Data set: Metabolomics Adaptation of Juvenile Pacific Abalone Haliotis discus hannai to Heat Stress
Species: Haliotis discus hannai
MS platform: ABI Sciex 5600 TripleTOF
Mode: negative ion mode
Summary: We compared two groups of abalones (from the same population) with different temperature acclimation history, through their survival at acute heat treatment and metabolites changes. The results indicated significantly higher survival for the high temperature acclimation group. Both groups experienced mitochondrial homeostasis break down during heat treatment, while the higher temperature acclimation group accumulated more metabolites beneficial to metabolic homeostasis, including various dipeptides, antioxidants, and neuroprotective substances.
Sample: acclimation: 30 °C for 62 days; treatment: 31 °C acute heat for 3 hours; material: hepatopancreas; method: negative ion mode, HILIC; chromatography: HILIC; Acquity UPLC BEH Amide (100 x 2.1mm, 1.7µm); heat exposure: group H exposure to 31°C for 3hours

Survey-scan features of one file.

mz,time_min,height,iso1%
246.074,7.19,2.2e3,-
699.202,7.19,2.1e3,33
338.056,7.20,1.9e3,-
856.336,7.20,1.7e3,-
417.184,7.20,1.5e3,-
503.188,7.22,8.5e3,19
566.185,7.22,7.3e3,-
339.073,7.22,6.5e3,-
563.212,7.22,3.8e3,24
161.053,7.22,1.8e3,-
579.245,7.23,5.4e3,-
931.361,7.23,2.8e3,-
828.298,7.23,2.2e3,33
846.344,7.24,4.8e3,26
478.052,7.24,3.0e3,-
569.168,7.24,1.7e3,-
673.222,7.26,9.0e3,27
914.341,7.26,1.8e3,73
1142.461,7.27,5.2e3,51
1102.502,7.27,3.7e3,52
947.358,7.27,2.8e3,38
768.357,7.27,2.7e3,34
707.302,7.27,1.9e3,36
570.727,7.27,1.6e3,-
966.354,7.27,1.6e3,-
346.141,7.27,1.5e3,-
923.378,7.28,1.5e3,48
610.196,7.30,3.5e3,-
259.035,7.31,4.3e3,-
757.302,7.31,2.7e3,36
332.126,7.31,2.6e3,-
992.413,7.31,1.4e3,-
474.080,7.32,3.9e3,19
654.235,7.32,3.0e3,29
908.425,7.32,1.7e3,60
703.236,7.32,1.5e3,-
851.402,7.34,4.8e3,42
536.139,7.34,2.2e3,-
563.212,7.34,2.0e3,-
566.188,7.35,8.5e3,21
